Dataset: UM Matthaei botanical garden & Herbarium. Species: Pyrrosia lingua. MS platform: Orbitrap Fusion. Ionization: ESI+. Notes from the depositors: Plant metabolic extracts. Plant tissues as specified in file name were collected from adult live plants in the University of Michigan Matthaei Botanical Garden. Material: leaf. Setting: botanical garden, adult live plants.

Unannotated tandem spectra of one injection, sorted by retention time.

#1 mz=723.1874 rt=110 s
441.091 100
399.081 52
381.070 51
261.028 51
321.049 44
279.039 24
291.039 14
351.059 14
240.024 6
333.050 6
243.020 5
273.029 4
363.061 4
270.033 3

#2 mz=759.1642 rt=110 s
441.092 100
417.046 90
261.029 57
321.050 48
399.080 42
291.039 28
279.039 27
381.070 26
435.056 13
351.060 12
333.047 11
337.269 10
273.004 9
337.322 8

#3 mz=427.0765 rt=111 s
261.028 100
279.039 53
321.049 32
291.039 20
427.077 17
265.023 15
243.017 15
189.007 13
273.027 11
201.007 11
219.018 10
170.996 10
237.028 6
399.082 5

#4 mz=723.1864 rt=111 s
441.091 100
381.071 36
399.081 32
321.049 25
261.028 25
351.059 9
279.039 9
291.039 9
501.113 4
333.049 4
453.090 3
300.044 3
240.022 3
723.187 3

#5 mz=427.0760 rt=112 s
261.028 100
279.039 60
321.049 39
291.039 21
243.017 20
427.076 20
265.023 14
201.007 13
219.018 12
189.007 11
170.996 11
273.028 10
351.061 6
333.050 5

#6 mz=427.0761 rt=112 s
261.028 100
279.039 53
321.049 34
427.076 21
291.039 18
265.023 15
243.018 15
219.018 11
201.007 11
170.996 10
189.007 10
273.028 10
237.027 7
351.059 6

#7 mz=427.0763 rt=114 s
261.028 100
279.039 52
321.050 37
291.038 19
201.007 15
427.074 14
243.018 13
265.023 11
189.007 11
219.017 10
170.997 8
337.240 7
273.028 7
351.059 7

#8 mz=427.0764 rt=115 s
261.028 100
279.039 64
321.050 45
427.076 22
291.039 19
265.022 15
243.017 14
201.007 12
219.018 12
170.997 10
337.252 9
273.029 9
333.049 8
189.007 7

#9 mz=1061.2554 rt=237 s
575.118 100
163.039 50
287.055 15
247.060 11
557.110 11
289.035 9
423.073 7
329.065 6
435.072 5
285.038 4
135.045 4
449.092 3
307.084 3
271.024 3

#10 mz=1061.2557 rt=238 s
575.118 100
163.039 48
287.056 13
557.107 12
247.060 8
423.071 7
329.066 6
289.069 4
858.956 4
303.048 4
135.044 4
214.774 4
127.039 3
590.276 3

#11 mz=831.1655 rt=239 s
405.049 100
693.111 89
387.040 53
447.061 31
507.082 29
369.029 23
423.060 19
429.050 16
489.066 11
390.660 10
435.058 10
398.353 9
644.258 9
367.728 9

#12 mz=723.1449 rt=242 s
381.049 100
363.039 59
305.034 35
399.060 31
527.087 23
345.028 20
321.028 17
337.096 13
337.057 13
293.034 12
275.022 12
669.112 10
147.044 9
333.028 8

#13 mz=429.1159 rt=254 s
429.116 100
337.103 10
337.068 9
147.045 7
180.998 6
82.873 6
146.893 5
82.868 4

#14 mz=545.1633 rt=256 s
545.155 100
337.089 15
383.110 11
337.053 10
386.218 8
82.880 8
402.746 7
412.752 7
372.897 7

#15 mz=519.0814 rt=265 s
389.054 100
371.043 83
431.066 21
401.054 19
407.065 16
491.085 14
413.053 12
347.044 12
311.007 11
473.075 9
353.024 9
365.058 8
473.199 7
287.009 7

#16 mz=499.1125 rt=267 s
453.107 100
351.060 35
219.018 23
339.075 16
237.028 15
333.049 14
471.120 11
177.007 10
158.997 10
455.227 9
185.012 8
357.085 7
189.007 6
201.007 6

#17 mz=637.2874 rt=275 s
637.287 100
607.277 56
452.181 39
482.193 24
305.112 2
400.170 2
105.104 2
428.047 2
529.443 2
484.428 2

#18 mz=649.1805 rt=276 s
399.111 100
603.174 25
459.132 23
543.154 22
441.123 21
381.102 14
417.122 12
561.169 10
384.090 8
432.989 6
470.553 6
273.145 6
109.028 5

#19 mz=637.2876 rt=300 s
305.113 100
452.180 58
426.204 38
589.266 38
398.170 33
261.087 30
468.176 27
607.277 27
164.071 23
470.193 20
444.211 19
331.092 16
263.103 16
181.098 10

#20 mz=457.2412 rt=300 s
457.242 100
149.096 21
337.131 15
191.143 12
337.095 7
224.934 6
294.727 6
275.936 5
337.188 5
61.075 5
59.050 5

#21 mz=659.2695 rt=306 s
492.174 100
448.147 95
659.268 69
491.166 47
629.256 46
490.159 6
409.931 6
363.120 5
520.789 5
402.434 5
153.986 4
177.880 4
163.039 4
85.893 4

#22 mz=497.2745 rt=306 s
497.271 100
337.153 14
337.117 11
198.191 7
108.906 6

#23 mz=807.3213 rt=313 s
807.315 100
427.175 19
610.237 19
337.122 14
159.042 13
337.158 11
745.631 9
458.192 8
499.593 7
700.384 7
120.986 7
308.096 6
295.035 6
254.082 6

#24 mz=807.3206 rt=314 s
807.319 100
610.239 15
427.174 11
189.053 8
458.195 8
586.173 7
481.847 7
754.069 7
476.881 6
448.124 6
86.910 6
109.863 5

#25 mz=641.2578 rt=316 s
641.256 100
444.174 21
189.053 13
175.864 6
281.325 6
210.819 5

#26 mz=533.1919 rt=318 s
487.185 100
291.038 78
249.028 74
367.143 34
231.018 18
489.172 9
267.039 9
309.048 6
291.070 5
355.144 4
170.996 3
397.062 3
367.052 3
349.045 3

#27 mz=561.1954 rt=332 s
517.200 100
475.194 53
389.086 27
329.065 17
517.263 17
337.181 16
433.074 12
373.091 10
337.135 9
307.083 9
330.652 7
391.102 6
301.711 6
207.063 6

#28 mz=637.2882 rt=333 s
305.113 100
426.203 50
164.071 20
444.214 20
468.177 13
452.180 9
589.268 8
607.276 5
287.103 5
398.166 5
470.194 4
263.103 3
256.843 3
397.915 3

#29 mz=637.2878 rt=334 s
305.113 100
426.204 35
444.214 20
164.070 19
468.180 13
398.171 10
287.103 9
452.181 8
263.104 8
589.266 7
235.107 6
408.190 5
607.272 5
382.905 3

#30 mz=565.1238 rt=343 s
353.090 100
335.080 70
479.122 49
497.133 23
503.121 16
377.091 13
521.132 12
317.071 6
261.028 5
461.110 5
116.986 5
565.128 4
53.997 3

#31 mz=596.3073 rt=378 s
175.075 100
137.060 41
163.075 38
325.145 15
337.265 9
343.154 7
337.227 6
74.996 4

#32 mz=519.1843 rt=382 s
271.130 100
519.184 51
271.043 37
475.191 12
337.257 8
337.295 3
429.078 3
227.052 3
414.309 3
235.969 3
110.054 3
168.019 2

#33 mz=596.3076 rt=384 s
175.075 100
163.075 34
137.060 28
325.144 21
343.155 11
337.271 6
337.232 4
582.875 3
505.212 2
131.049 2

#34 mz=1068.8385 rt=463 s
496.358 100
1068.839 20
437.285 11
86.097 7

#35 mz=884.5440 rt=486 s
884.544 100
605.239 32
545.218 28
606.246 25
533.217 15
547.234 11
534.224 8
607.254 8
852.518 8
562.258 6
608.260 6
548.237 4
574.222 4
474.205 3

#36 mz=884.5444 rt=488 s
884.544 100
605.239 32
545.219 31
606.246 27
533.217 16
547.234 11
607.254 9
534.224 8
852.516 7
608.258 6
562.256 6
548.240 4
574.223 4
594.277 4

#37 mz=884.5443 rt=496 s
884.544 100
605.239 32
545.218 29
606.246 27
533.217 15
547.233 13
607.254 9
534.224 8
608.258 7
562.257 7
852.518 6
548.239 5
593.279 3
594.282 3

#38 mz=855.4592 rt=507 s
855.459 100
599.220 82
577.236 81
282.979 25
300.990 23
595.246 20
317.179 16
313.274 16
335.258 11
617.232 9
618.262 7
184.073 7
264.970 6
335.191 6
